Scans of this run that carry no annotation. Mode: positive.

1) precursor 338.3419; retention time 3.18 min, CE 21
    m/z 202.0777; i 76
    m/z 203.0845; i 14
    m/z 258.3192; i 10
    m/z 338.3414; i 100

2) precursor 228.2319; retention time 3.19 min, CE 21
    m/z 51.9868; i 5
    m/z 104.0780; i 5
    m/z 142.8409; i 5
    m/z 181.9086; i 5
    m/z 198.0417; i 5
    m/z 228.2321; i 100

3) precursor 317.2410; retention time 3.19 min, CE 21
    m/z 57.0174; i 55
    m/z 61.9257; i 63
    m/z 87.0165; i 73
    m/z 102.1276; i 100
    m/z 130.0734; i 67
    m/z 191.1945; i 69
    m/z 215.7838; i 62
    m/z 225.0434; i 52
    m/z 252.9695; i 73
    m/z 290.6949; i 63
    m/z 310.2173; i 60

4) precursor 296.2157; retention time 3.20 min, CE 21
    m/z 125.1073; i 22
    m/z 207.1855; i 56
    m/z 296.2152; i 100

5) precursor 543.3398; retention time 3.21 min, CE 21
    m/z 83.0215; i 44
    m/z 105.0698; i 100
    m/z 263.7755; i 42
    m/z 379.3289; i 46
    m/z 461.6581; i 60
    m/z 543.3391; i 98

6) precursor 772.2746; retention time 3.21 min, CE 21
    m/z 221.0836; i 84
    m/z 224.7441; i 49
    m/z 225.0435; i 74
    m/z 425.2065; i 58
    m/z 487.7872; i 60
    m/z 772.2785; i 100

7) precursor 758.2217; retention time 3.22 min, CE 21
    m/z 80.9912; i 2
    m/z 106.0276; i 2
    m/z 149.0448; i 8
    m/z 167.0554; i 4
    m/z 179.8361; i 2
    m/z 221.0844; i 8
    m/z 224.9155; i 2
    m/z 225.0428; i 4
    m/z 239.0949; i 6
    m/z 281.0512; i 12
    m/z 299.0618; i 31
    m/z 311.7390; i 3
    m/z 327.7310; i 3
    m/z 341.0179; i 8
    m/z 344.9762; i 3
    m/z 355.0689; i 16
    m/z 359.0290; i 12
    m/z 415.0363; i 13
    m/z 429.0891; i 13
    m/z 503.1059; i 8
    m/z 511.4897; i 2
    m/z 758.2211; i 100

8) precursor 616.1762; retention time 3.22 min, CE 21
    m/z 89.0500; i 7
    m/z 112.1158; i 7
    m/z 116.1434; i 7
    m/z 221.2418; i 9
    m/z 279.8380; i 8
    m/z 315.6736; i 8
    m/z 376.1950; i 8
    m/z 616.1772; i 100

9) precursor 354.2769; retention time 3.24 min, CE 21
    m/z 64.9284; i 88
    m/z 102.9501; i 74
    m/z 110.9514; i 80
    m/z 285.0092; i 100

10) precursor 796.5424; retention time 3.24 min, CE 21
    m/z 224.2806; i 16
    m/z 431.3151; i 16
    m/z 559.3900; i 15
    m/z 585.5115; i 17
    m/z 741.9344; i 17
    m/z 768.5974; i 16
    m/z 796.5411; i 100

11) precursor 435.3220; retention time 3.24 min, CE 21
    m/z 65.9608; i 79
    m/z 77.9753; i 82
    m/z 80.9479; i 95
    m/z 104.0648; i 90
    m/z 154.8708; i 92
    m/z 164.0749; i 79
    m/z 165.1407; i 92
    m/z 233.0632; i 87
    m/z 290.0201; i 96
    m/z 323.1483; i 82
    m/z 372.8908; i 100

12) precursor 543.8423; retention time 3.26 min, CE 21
    m/z 120.1413; i 46
    m/z 129.1037; i 52
    m/z 162.9510; i 47
    m/z 228.0757; i 45
    m/z 442.8633; i 52
    m/z 543.8413; i 100

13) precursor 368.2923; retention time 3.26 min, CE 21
    m/z 55.0580; i 73
    m/z 80.9479; i 92
    m/z 86.1210; i 100

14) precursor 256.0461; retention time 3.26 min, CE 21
    m/z 194.0093; i 60
    m/z 256.0458; i 100

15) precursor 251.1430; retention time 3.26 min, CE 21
    m/z 80.9480; i 23
    m/z 82.9702; i 12
    m/z 98.9842; i 13
    m/z 105.0698; i 20
    m/z 131.0856; i 16
    m/z 200.8582; i 12
    m/z 220.9968; i 13
    m/z 223.0754; i 21
    m/z 233.1908; i 17
    m/z 251.1436; i 100

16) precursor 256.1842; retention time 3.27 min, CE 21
    m/z 194.0093; i 11
    m/z 256.1843; i 100

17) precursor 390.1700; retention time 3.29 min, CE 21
    m/z 65.0335; i 12
    m/z 202.0779; i 100
    m/z 203.0828; i 15
    m/z 268.0953; i 14
    m/z 390.1701; i 29

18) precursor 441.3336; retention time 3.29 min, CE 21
    m/z 162.9028; i 11
    m/z 172.8498; i 12
    m/z 180.2115; i 12
    m/z 441.3336; i 100

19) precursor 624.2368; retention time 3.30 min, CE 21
    m/z 66.0947; i 29
    m/z 118.0365; i 33
    m/z 221.0847; i 46
    m/z 239.0948; i 53
    m/z 239.7247; i 38
    m/z 295.1029; i 74
    m/z 344.2058; i 30
    m/z 369.1238; i 37
    m/z 426.3117; i 30
    m/z 471.9424; i 31
    m/z 606.9240; i 29
    m/z 624.2361; i 100

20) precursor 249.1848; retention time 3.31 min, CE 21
    m/z 80.9480; i 18
    m/z 161.0963; i 14
    m/z 168.0515; i 15
    m/z 169.8981; i 14
    m/z 226.2787; i 14
    m/z 249.1832; i 100

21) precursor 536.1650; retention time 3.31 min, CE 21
    m/z 69.9104; i 26
    m/z 75.9380; i 31
    m/z 80.0918; i 23
    m/z 80.9477; i 36
    m/z 203.0857; i 49
    m/z 299.0615; i 60
    m/z 433.1993; i 28
    m/z 519.1359; i 35
    m/z 536.1659; i 100

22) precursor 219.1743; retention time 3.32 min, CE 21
    m/z 61.0060; i 3
    m/z 66.9417; i 4
    m/z 89.8966; i 4
    m/z 176.8109; i 3
    m/z 203.0854; i 5
    m/z 204.1015; i 4
    m/z 219.1743; i 100

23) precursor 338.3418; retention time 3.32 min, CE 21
    m/z 50.0777; i 10
    m/z 61.9880; i 8
    m/z 202.0779; i 76
    m/z 203.0818; i 13
    m/z 217.0660; i 9
    m/z 312.2206; i 9
    m/z 338.3420; i 100

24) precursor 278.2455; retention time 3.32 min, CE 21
    m/z 58.8893; i 14
    m/z 80.9478; i 26
    m/z 100.0101; i 12
    m/z 130.0899; i 12
    m/z 149.0229; i 81
    m/z 197.9218; i 13
    m/z 278.2448; i 100

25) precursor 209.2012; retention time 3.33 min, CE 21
    m/z 64.0572; i 2
    m/z 74.9240; i 2
    m/z 149.0233; i 7
    m/z 209.2013; i 100

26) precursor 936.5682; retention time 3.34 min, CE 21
    m/z 178.0611; i 21
    m/z 202.0897; i 45
    m/z 246.8510; i 22
    m/z 281.9322; i 21
    m/z 432.1115; i 26
    m/z 719.0162; i 22
    m/z 936.5660; i 100

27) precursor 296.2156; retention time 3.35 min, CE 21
    m/z 80.9475; i 5
    m/z 109.1505; i 5
    m/z 125.1073; i 15
    m/z 203.0857; i 37
    m/z 207.1854; i 38
    m/z 296.2154; i 100

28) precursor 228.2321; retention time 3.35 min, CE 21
    m/z 54.9737; i 6
    m/z 99.9657; i 5
    m/z 100.1098; i 5
    m/z 117.8863; i 6
    m/z 130.1704; i 5
    m/z 188.9629; i 6
    m/z 209.1906; i 6
    m/z 215.1087; i 6
    m/z 228.2321; i 100

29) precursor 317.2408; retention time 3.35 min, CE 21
    m/z 57.0732; i 31
    m/z 102.1278; i 100
    m/z 204.9732; i 33
    m/z 219.2107; i 30

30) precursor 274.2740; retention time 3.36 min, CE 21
    m/z 51.8977; i 12
    m/z 52.0632; i 11
    m/z 274.2747; i 100

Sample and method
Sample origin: Homo sapiens; human cytomegalovirus
Mass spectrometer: Thermo Orbitrap Exploris 240
Run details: method: positive mode, reversed phase C18; time: 72 hours post infection; treatment: HCMV infection with phosphonoacetic acid; dose: 100 ug/mL; strain: primary human foreskin fibroblasts (HFF); material: cultured primary fibroblast cells
Data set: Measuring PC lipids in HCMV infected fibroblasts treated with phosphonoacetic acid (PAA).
